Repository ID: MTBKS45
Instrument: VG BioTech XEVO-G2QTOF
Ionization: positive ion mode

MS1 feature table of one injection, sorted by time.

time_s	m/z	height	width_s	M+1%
569	113.016	5.1e2	1	-
569	186.984	5.7e2	1	-
569	141.961	2.8e2	1	-
570	111.520	6.2e2	2	-
570	141.958	4.1e2	1	-
570	141.984	2.9e2	1	-
570	110.520	3.4e2	2	-
570	186.983	4.5e2	2	-
570	130.966	2.7e2	2	-
571	182.985	4.9e2	11	-
571	154.991	4.1e2	1	-
571	171.149	3.5e2	0	-
571	158.003	2.9e2	1	-
572	112.519	4.5e2	1	-
572	199.987	2.9e2	3	-
573	154.990	2.8e2	2	-
573	171.150	3.2e2	1	-
573	112.522	3.1e2	2	-
573	223.985	2.8e2	1	-
574	186.980	5.4e2	2	-
575	223.994	3.0e2	1	-
575	110.523	3.2e2	1	-
575	182.963	4.0e2	2	-
575	131.533	3.0e2	1	-
576	141.957	3.5e2	1	-
577	139.990	4.6e2	1	-
577	113.016	5.5e2	1	-
577	141.961	3.0e2	2	-
577	154.993	2.8e2	1	-
577	186.982	4.4e2	2	-
577	112.520	4.6e2	1	-
578	182.964	3.3e2	1	-
578	110.520	3.5e2	1	-
578	223.987	3.4e2	1	-
578	140.995	3.0e2	1	-
579	186.982	5.5e2	2	-
579	110.520	3.7e2	1	-
579	223.987	3.5e2	1	-
580	171.151	2.8e2	1	-
580	520.347	3.5e2	2	-
580	182.963	3.5e2	2	-
580	112.519	5.5e2	4	13
580	223.991	3.1e2	1	-
580	113.016	6.3e2	2	-
581	182.960	3.4e2	1	-
581	195.993	3.0e2	1	-
582	223.990	3.0e2	1	-
582	141.984	3.0e2	2	-
582	182.985	5.1e2	3	-
583	195.995	2.8e2	1	-
583	131.533	2.8e2	1	-
583	112.521	3.0e2	1	-
583	223.988	4.0e2	1	-
584	110.523	2.8e2	1	-
584	154.987	2.9e2	1	-
585	139.988	5.7e2	4	-
585	113.017	4.5e2	1	-
585	204.140	3.6e2	1	-
585	154.992	3.4e2	1	-
586	223.990	4.1e2	2	-
586	141.983	2.7e2	3	-
586	284.911	2.7e2	1	-
586	163.113	3.6e2	3	-
586	171.150	3.4e2	1	-
587	219.174	3.9e2	2	-
587	140.995	3.1e2	1	-
587	110.523	2.7e2	1	-
587	182.959	3.1e2	1	-
587	130.967	2.7e2	1	-
587	235.169	4.5e2	4	-
587	141.960	3.8e2	2	-
587	182.983	3.3e2	1	-
588	112.519	5.1e2	1	-
588	141.983	3.1e2	1	-
589	219.178	3.9e2	1	-
589	235.172	4.5e2	3	-
590	195.994	3.2e2	2	-
590	223.990	4.6e2	4	-
590	112.517	4.2e2	4	-
590	112.520	5.3e2	1	-
591	140.997	2.7e2	1	-
591	182.964	3.8e2	1	-
591	204.138	3.6e2	1	-
591	186.958	5.8e2	2	-
591	182.986	5.2e2	2	-
592	186.984	3.8e2	1	-
593	186.981	5.1e2	2	-
593	140.996	2.8e2	5	-
593	141.957	3.0e2	1	-
594	223.990	5.0e2	2	-
594	182.960	3.9e2	1	-
594	141.985	3.2e2	2	-
595	141.981	3.1e2	1	-
595	186.983	4.8e2	2	-
595	195.994	3.0e2	4	-
595	154.966	2.7e2	1	-
596	140.993	2.9e2	1	-
596	113.018	4.0e2	2	-
596	186.980	4.4e2	1	23
596	143.960	3.1e2	1	-
597	113.016	6.2e2	2	-
597	154.990	3.0e2	1	-
597	195.994	4.7e2	1	-
597	182.985	4.6e2	1	-
597	141.958	3.6e2	1	-
598	171.149	3.1e2	1	-
598	156.991	2.8e2	1	-
598	140.995	3.3e2	2	-
598	182.964	4.7e2	1	-
599	186.956	4.8e2	1	-
599	112.517	4.4e2	3	13
599	139.989	5.9e2	5	-
599	186.985	3.2e2	1	-
600	140.996	4.5e2	1	-
600	186.960	3.2e2	2	-
601	182.985	4.0e2	6	-
601	110.520	3.0e2	1	-
602	141.985	3.0e2	1	-
602	141.959	4.3e2	1	-
602	223.984	3.6e2	1	-
603	154.990	2.8e2	3	-
603	171.150	3.0e2	2	-
604	140.995	4.7e2	1	-
604	186.982	6.5e2	1	-
604	114.016	3.0e2	1	-
604	174.129	2.8e2	1	-
604	131.532	3.7e2	1	-
604	186.956	5.1e2	4	-
604	182.964	4.7e2	1	-
605	195.994	4.7e2	3	-
605	143.959	2.8e2	2	-
606	156.990	3.2e2	1	-
606	154.968	3.2e2	1	-
606	112.521	3.8e2	1	-
606	113.020	4.8e2	1	-
607	186.959	4.0e2	1	-
607	182.985	4.6e2	3	-
607	154.964	3.1e2	1	-
607	454.288	2.9e2	1	-
608	182.964	4.6e2	2	-
608	186.985	3.7e2	1	-
608	335.280	3.6e2	3	-
608	110.521	2.8e2	1	-
608	195.991	4.4e2	1	-
609	112.519	6.2e2	1	-
609	186.957	5.9e2	3	-
609	112.515	3.4e2	1	-
609	186.983	6.0e2	3	-
609	140.999	2.8e2	2	-
610	110.520	2.7e2	1	-
610	158.003	2.7e2	2	-
610	496.345	5.2e2	2	-
610	131.534	3.0e2	1	-
611	126.972	2.9e2	2	-
611	186.980	5.3e2	1	14
611	186.954	3.3e2	1	-
611	496.338	4.5e2	2	35
611	141.982	2.9e2	1	-
611	284.909	2.9e2	2	-
611	143.958	2.8e2	1	-
611	182.986	5.2e2	5	13
612	140.995	4.1e2	4	-
612	149.989	2.9e2	5	-
612	109.022	2.8e2	1	-
612	112.522	3.8e2	2	-
612	154.990	2.9e2	2	-
614	154.968	3.1e2	3	-
614	156.991	3.2e2	3	-
614	141.983	3.1e2	2	-
614	297.147	3.5e2	2	-
615	111.044	3.0e2	3	-
615	185.118	6.6e2	2	-
615	281.173	4.9e2	3	-
615	141.983	3.0e2	1	-
615	143.957	2.7e2	2	-
616	154.965	2.7e2	1	-
617	100.510	3.4e2	1	-
617	154.970	3.1e2	1	-
617	126.971	3.2e2	1	-
617	154.965	3.1e2	0	-
617	141.959	3.1e2	1	-
618	182.984	4.0e2	1	-
618	205.195	3.5e2	2	-
618	171.147	2.9e2	1	-
618	186.958	4.8e2	1	-
619	154.992	3.1e2	1	-
619	110.520	3.1e2	2	-
619	156.991	2.7e2	2	-
619	195.994	6.4e2	4	-
620	182.982	3.3e2	1	-
620	171.147	2.9e2	1	-
620	186.956	4.1e2	3	-
620	154.988	3.1e2	3	-
620	100.510	3.0e2	1	-
621	158.961	6.4e2	3	-
621	110.522	3.1e2	1	-
622	182.960	5.9e2	2	-
622	182.986	4.8e2	3	-
622	317.115	4.2e2	2	-
622	112.522	4.5e2	1	-
622	149.986	3.3e2	1	-
622	100.509	2.7e2	1	-
623	279.154	5.0e2	1	14
623	171.147	3.0e2	1	-
623	126.971	2.9e2	3	-
623	143.960	3.4e2	1	-
623	110.519	3.7e2	1	-
624	186.957	3.7e2	3	-
624	156.990	3.7e2	2	-
624	182.986	5.4e2	1	-
624	158.002	3.1e2	1	-
625	276.056	4.4e2	2	-
625	141.983	4.0e2	1	-
625	301.141	5.1e2	3	-
625	100.509	3.1e2	1	-
625	154.992	3.3e2	1	-
625	186.960	2.7e2	1	-
625	223.984	6.2e2	1	-
625	285.166	3.1e2	2	-
625	178.990	2.8e2	1	-
626	317.112	5.0e2	2	-
626	186.954	3.3e2	1	-
626	149.985	2.8e2	1	-
626	182.986	5.3e2	2	-
626	150.029	3.3e2	1	-
626	158.960	3.4e2	1	-
626	154.967	3.2e2	2	-
626	131.532	4.4e2	1	-
627	279.095	2.7e2	1	-
628	156.991	3.3e2	2	-
628	224.989	4.3e2	2	-
628	149.987	2.9e2	1	-
628	182.983	4.8e2	2	-
629	154.967	4.3e2	3	-
629	141.983	4.5e2	2	-
629	154.970	3.7e2	2	-
629	143.960	3.0e2	3	-
630	113.017	6.3e2	3	-
630	158.959	3.4e2	1	-
631	178.987	2.8e2	1	-
631	154.987	2.8e2	1	-
631	140.995	4.9e2	2	-
631	113.013	2.9e2	1	-
631	137.966	2.9e2	1	-
631	186.955	2.8e2	1	-
632	182.983	3.4e2	1	-
632	182.989	3.7e2	1	-
632	126.972	4.1e2	1	-
632	154.988	3.4e2	1	-
633	158.962	4.9e2	3	-
633	141.981	2.8e2	1	-
633	186.986	4.9e2	1	-
633	224.993	3.4e2	0	-
633	154.968	4.9e2	1	-
633	114.017	4.9e2	1	-
633	156.987	2.7e2	1	-
633	178.992	2.7e2	3	-
634	149.023	5.1e2	2	-
634	141.956	3.6e2	1	-
634	112.517	5.7e2	2	-
634	140.997	4.2e2	1	-
634	171.150	3.1e2	1	-
634	143.960	3.3e2	4	-
634	224.989	2.8e2	1	-
634	126.970	2.9e2	2	-
635	154.966	5.0e2	2	-
635	195.991	6.5e2	1	-
635	149.988	3.4e2	2	-
636	154.969	3.2e2	1	-
636	171.148	3.0e2	2	-
636	109.523	2.7e2	1	-
636	113.020	3.2e2	1	-
637	149.021	4.5e2	2	-
637	126.971	3.0e2	1	-
637	140.994	4.3e2	2	-
637	131.533	4.8e2	5	-
638	156.987	3.0e2	1	-
638	132.531	3.0e2	1	-
638	171.150	3.0e2	1	-
638	154.967	5.8e2	1	-
639	186.981	6.2e2	2	-
639	142.988	2.8e2	1	-
639	100.510	3.6e2	1	-
639	156.990	3.6e2	5	-
639	284.911	2.7e2	3	-
639	165.986	3.0e2	1	-
639	149.023	3.2e2	3	-
639	140.995	4.6e2	2	-
639	149.987	3.5e2	2	-
640	143.960	3.5e2	1	-
640	158.961	4.7e2	4	-
640	224.990	3.4e2	6	-
640	113.019	4.5e2	1	-
641	110.521	2.8e2	2	-
641	182.985	4.6e2	4	-
641	126.973	3.8e2	2	-
642	171.149	3.3e2	3	-
642	186.981	5.2e2	2	-
642	224.993	2.9e2	2	-
642	154.965	3.5e2	2	-
642	126.972	3.1e2	1	-
643	171.150	3.2e2	4	-
644	113.019	2.8e2	1	-
644	154.989	3.4e2	1	-
644	158.961	4.5e2	1	-
645	149.023	2.7e2	1	-
645	139.986	5.4e2	1	-
645	195.993	5.0e2	2	-
646	186.956	3.4e2	2	-
646	113.016	4.7e2	1	-
646	158.961	4.7e2	2	-
646	140.995	3.8e2	3	-
646	139.988	5.6e2	2	-
646	171.148	3.5e2	1	-
647	186.981	4.1e2	4	-
647	195.992	5.8e2	2	-
647	110.521	2.9e2	1	-
647	195.998	3.2e2	1	-
648	186.956	3.3e2	1	-
648	171.150	3.4e2	2	-
648	223.987	5.6e2	2	21
649	112.519	4.2e2	2	-
649	131.533	3.1e2	1	-
650	182.983	3.6e2	2	-
650	141.983	3.6e2	1	-
650	171.151	3.6e2	2	-
650	141.985	2.7e2	1	-
650	110.521	3.5e2	1	-
650	112.518	4.0e2	1	-
651	186.981	2.8e2	2	-
651	112.523	2.7e2	1	-
651	368.419	4.1e2	1	-
652	353.263	4.7e2	1	-
652	223.983	3.8e2	2	-
652	111.521	5.9e2	1	-
652	550.423	4.0e2	0	-
652	368.434	3.2e2	1	-
652	101.069	4.0e2	0	-
652	502.366	2.9e2	0	-
653	655.270	3.8e2	2	47
653	199.173	5.8e2	1	-
653	284.910	4.4e2	3	-
653	170.093	3.7e2	1	-
653	658.499	3.3e2	1	-
653	657.291	3.0e2	1	-
653	182.959	3.5e2	1	-
653	622.477	2.9e2	2	-
653	526.424	4.3e2	2	-
654	526.431	3.6e2	1	-
654	338.339	3.6e2	1	-
654	495.429	3.5e2	0	-
654	113.015	3.7e2	2	-
654	184.984	3.6e2	1	-
654	279.160	3.6e2	1	-
654	223.986	4.5e2	2	-
654	702.537	2.9e2	1	-
654	622.466	3.9e2	1	-
654	571.603	3.6e2	2	-
654	640.292	4.8e2	1	-
654	664.518	3.0e2	1	-
654	223.990	5.6e2	3	-
655	111.522	4.0e2	2	-
655	404.239	3.0e2	1	-
655	289.234	3.0e2	1	-
655	482.401	2.9e2	1	-
655	391.278	6.1e2	1	-
655	655.278	3.6e2	1	-
655	219.174	3.9e2	1	-
655	658.504	3.5e2	1	-
655	184.983	3.3e2	1	-
655	600.641	2.7e2	1	-
655	251.186	3.0e2	1	-
655	179.061	2.8e2	0	-
655	336.322	2.8e2	1	-
655	182.963	4.8e2	4	-
655	599.646	4.0e2	1	-
655	187.129	3.8e2	1	-
655	354.285	5.3e2	3	-
655	207.161	2.8e2	1	-
655	509.407	2.7e2	1	-
656	339.345	2.9e2	2	-
656	614.478	4.3e2	1	44
656	640.280	3.9e2	1	-
656	228.197	3.0e2	1	-
656	606.246	5.2e2	2	-
656	606.237	4.8e2	1	-
656	546.395	2.9e2	3	-
656	174.127	4.7e2	2	-
656	403.231	4.3e2	1	-
656	421.349	3.6e2	1	31
656	655.273	5.9e2	2	-
656	199.182	3.1e2	1	-
656	146.981	4.2e2	2	-
657	614.476	4.7e2	1	-
657	293.249	3.9e2	1	-
657	502.373	3.9e2	1	-
657	746.564	3.2e2	1	-
657	639.282	5.1e2	3	-
657	219.175	4.5e2	4	-
657	599.638	3.1e2	1	-
